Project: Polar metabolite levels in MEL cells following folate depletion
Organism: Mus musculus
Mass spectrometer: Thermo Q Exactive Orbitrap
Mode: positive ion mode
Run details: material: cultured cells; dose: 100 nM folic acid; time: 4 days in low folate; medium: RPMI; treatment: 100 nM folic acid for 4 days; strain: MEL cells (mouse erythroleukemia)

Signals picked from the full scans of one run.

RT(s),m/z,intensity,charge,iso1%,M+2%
477,457.191,6.3e4,-,-,-
477,129.102,6.1e4,-,-,-
477,228.123,5.8e4,-,-,-
479,406.071,1.0e5,-,-,-
481,380.148,1.1e5,-,-,-
481,371.113,9.4e4,-,-,-
481,253.129,7.7e4,-,-,-
483,366.133,3.9e5,1,14,-
484,246.097,5.3e5,1,12,-
484,266.069,4.2e5,-,-,-
484,89.035,2.0e5,-,-,-
484,177.087,6.7e4,-,-,-
485,362.086,6.3e4,-,-,-
486,213.123,5.7e5,1,11,-
486,234.097,2.5e5,-,-,-
486,401.114,2.1e5,1,18,-
486,274.187,1.0e5,-,-,-
486,158.093,8.2e4,-,-,-
486,190.064,8.0e4,-,-,-
486,192.087,5.7e4,-,-,-
486,284.135,5.4e4,-,-,-
486,383.103,5.4e4,-,-,-
488,198.089,4.2e5,-,-,-
488,147.022,2.0e5,-,-,-
491,230.006,1.6e5,-,-,-
491,245.222,1.0e5,-,-,-
491,324.217,1.0e5,1,10,-
491,150.112,8.5e4,-,-,-
491,124.041,7.8e4,-,-,-
491,249.108,7.0e4,-,-,-
491,131.162,5.3e4,-,-,-
493,355.234,1.1e5,-,-,-
493,141.051,5.5e4,-,-,-
495,172.067,5.0e5,-,-,-
495,950.820,9.0e4,-,-,-
495,188.035,8.2e4,-,-,-
495,274.092,5.3e4,-,-,-
496,252.054,5.9e4,-,-,-
498,236.150,1.9e5,-,-,-
498,357.213,1.0e5,-,-,-
498,279.046,9.9e4,-,-,-
498,243.108,8.9e4,-,-,-
498,248.124,7.3e4,-,-,-
498,288.119,6.9e4,-,-,-
499,289.248,1.0e5,-,-,-
500,164.067,9.8e4,-,-,-
500,245.042,8.1e4,-,-,-
500,218.987,6.3e4,-,-,-
502,123.040,5.3e5,-,-,-
502,106.086,3.1e5,-,-,-
502,380.112,2.9e5,1,13,-
502,339.264,2.4e5,-,-,-
502,261.108,2.1e5,-,-,-
502,243.097,1.7e5,-,-,-
502,247.129,1.6e5,-,-,-
502,402.094,1.5e5,1,11,-
502,148.097,1.3e5,-,-,-
502,139.018,1.3e5,-,-,-
502,384.150,1.1e5,-,-,-
502,252.144,1.1e5,-,-,-
502,277.199,9.9e4,-,-,-
502,224.113,8.0e4,-,-,-
502,143.040,7.8e4,-,-,-
502,950.930,7.1e4,-,-,-
502,168.077,6.2e4,-,-,-
503,425.170,1.0e5,-,-,-
505,163.054,6.2e5,-,-,-
505,203.103,5.9e5,1,10,-
505,230.042,5.4e5,-,-,-
505,164.995,3.2e5,-,-,-
505,666.132,2.7e5,1,31,-
505,230.027,2.2e5,-,-,-
505,234.997,1.4e5,-,-,-
505,256.979,1.0e5,-,-,-
505,273.054,7.6e4,-,-,-
505,221.113,5.8e4,-,-,-
505,125.107,5.5e4,-,-,-
506,285.013,1.4e5,-,-,-
507,390.114,7.3e5,1,15,5
507,173.021,3.1e5,-,-,-
507,574.095,2.9e5,-,-,-
507,345.188,2.5e5,-,-,-
507,291.021,1.7e5,-,-,-
507,167.061,1.6e5,-,-,-
507,441.155,1.4e5,1,8,-
507,98.984,1.4e5,-,-,-
507,258.073,1.3e5,-,-,-
507,406.132,1.2e5,-,-,-
507,374.155,1.1e5,-,-,-
507,351.031,9.9e4,-,-,-
507,364.136,7.7e4,1,12,-
507,203.183,7.0e4,-,-,-
507,419.213,6.8e4,-,-,-
507,246.001,5.9e4,-,-,-
507,373.013,5.3e4,-,-,-
509,260.160,3.5e5,1,13,11
509,372.238,1.3e5,-,-,-
509,250.051,1.2e5,-,-,-
509,375.187,1.0e5,-,-,-
509,332.075,6.5e4,-,-,-
